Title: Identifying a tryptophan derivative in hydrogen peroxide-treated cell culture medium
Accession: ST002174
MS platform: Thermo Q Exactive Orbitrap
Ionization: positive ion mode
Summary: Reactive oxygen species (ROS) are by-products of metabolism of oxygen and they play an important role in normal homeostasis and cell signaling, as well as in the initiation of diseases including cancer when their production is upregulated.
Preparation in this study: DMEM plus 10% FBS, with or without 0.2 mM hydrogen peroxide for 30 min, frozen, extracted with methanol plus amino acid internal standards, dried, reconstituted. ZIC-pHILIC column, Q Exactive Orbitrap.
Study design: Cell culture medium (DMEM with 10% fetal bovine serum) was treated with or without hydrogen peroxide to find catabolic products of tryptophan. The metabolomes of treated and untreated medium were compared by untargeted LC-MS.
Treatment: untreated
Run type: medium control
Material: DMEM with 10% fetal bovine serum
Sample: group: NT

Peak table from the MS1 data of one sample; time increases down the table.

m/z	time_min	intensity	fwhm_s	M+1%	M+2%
140.9711	24.35	1.9e5	14	-	-
144.9272	24.35	1.6e5	33	-	-
203.9549	24.35	6.7e4	17	-	-
136.9495	24.35	6.2e4	14	-	-
164.9297	24.35	5.1e4	86	-	-
184.9193	24.35	3.3e4	9	-	-
184.9608	24.35	2.6e4	12	-	-
582.2714	24.38	2.5e5	64	27	-
186.9433	24.38	2.0e5	13	-	-
162.9287	24.38	1.4e5	108	-	-
204.9122	24.38	7.1e4	9	-	-
252.9147	24.38	4.8e4	7	-	-
250.8906	24.38	3.9e4	22	-	-
600.2819	24.42	2.1e5	30	24	-
484.8939	24.42	1.2e5	17	-	-
256.0579	24.42	1.2e5	21	-	-
292.9070	24.42	1.1e5	15	-	-
296.0505	24.42	9.8e4	10	-	-
166.9744	24.42	9.5e4	30	-	-
226.9356	24.42	8.6e4	23	-	-
308.8847	24.42	8.1e4	11	-	-
358.8789	24.42	7.1e4	13	-	-
206.9425	24.42	6.8e4	13	-	-
312.9063	24.42	6.4e4	13	-	-
270.8837	24.42	6.0e4	21	-	-
235.0795	24.42	5.6e4	224	-	-
347.6704	24.42	5.5e4	11	-	-
378.8778	24.42	5.3e4	14	-	-
186.9113	24.42	4.7e4	15	-	-
286.9271	24.42	4.5e4	9	-	-
290.8829	24.42	4.1e4	6	-	-
352.8743	24.42	2.8e4	7	-	-
440.8282	24.42	2.7e4	7	-	-
374.8563	24.45	8.3e4	42	-	-
252.0244	24.45	5.1e4	18	-	-
356.8958	24.45	3.8e4	11	-	-
186.1846	24.45	3.4e4	27	-	-
334.8637	24.48	4.2e4	11	-	-
633.3476	24.52	2.4e5	26	-	-
448.8490	24.52	1.6e5	26	-	-
904.7873	24.52	4.1e4	15	-	-
664.3474	24.55	2.9e5	24	-	-
170.9497	24.55	2.8e5	36	-	-
854.2934	24.55	2.0e5	26	-	-
580.3656	24.55	1.8e5	23	-	-
823.7951	24.55	1.5e5	24	-	-
591.8572	24.55	1.5e5	25	-	-
487.8408	24.55	1.4e5	27	-	-
802.7825	24.55	1.2e5	28	-	-
751.7726	24.55	1.0e5	22	-	-
253.9307	24.55	8.8e4	34	-	-
948.7955	24.55	8.7e4	22	-	-
253.9615	24.55	8.4e4	23	-	-
870.7013	24.55	8.2e4	24	-	-
488.8376	24.55	6.5e4	8	-	-
526.6608	24.55	6.1e4	29	-	-
594.8315	24.55	6.1e4	14	-	-
234.7222	24.55	5.8e4	28	-	-
319.8942	24.55	5.0e4	35	-	-
801.3112	24.59	3.5e5	22	-	-
706.3385	24.59	2.8e5	24	-	-
274.8257	24.59	2.7e5	24	25	-
602.3473	24.59	1.7e5	25	-	-
296.8235	24.59	1.5e5	31	-	-
318.7948	24.59	1.5e5	32	-	-
398.8837	24.59	1.5e5	27	-	-
959.7554	24.59	1.4e5	24	-	-
444.8720	24.59	1.4e5	33	-	-
360.9214	24.59	1.3e5	26	-	-
613.3381	24.59	1.3e5	29	45	-
426.8674	24.59	1.2e5	32	-	-
910.7196	24.59	1.2e5	18	-	-
526.8300	24.59	1.1e5	22	-	-
380.7625	24.59	1.1e5	24	-	-
678.7826	24.59	1.0e5	24	-	-
793.7646	24.59	9.2e4	21	-	-
958.7851	24.59	9.1e4	28	-	-
510.8496	24.59	8.6e4	24	-	-
360.8768	24.59	8.1e4	39	-	-
888.7373	24.59	7.3e4	23	-	-
115.4035	24.59	7.2e4	14	-	-
133.8413	24.59	6.7e4	36	-	-
211.9510	24.59	6.4e4	25	-	-
582.3382	24.59	6.2e4	24	-	-
248.9304	24.59	6.2e4	31	-	-
805.7582	24.59	6.0e4	18	-	-
100.5294	24.59	5.8e4	31	-	-
402.7332	24.59	5.6e4	29	-	-
157.0771	24.59	5.4e4	33	-	-
310.8760	24.59	4.7e4	16	-	-
616.8137	24.59	4.1e4	27	-	-
739.8127	24.62	1.6e5	26	26	-
728.8212	24.62	1.5e5	22	-	-
689.7727	24.62	1.3e5	22	-	-
185.1143	24.62	1.1e5	26	-	-
628.3121	24.62	9.2e4	26	-	-
353.4253	24.62	8.0e4	18	-	-
461.6159	24.62	7.8e4	22	-	-
279.2491	24.62	7.2e4	16	-	-
750.3028	24.62	6.9e4	12	-	-
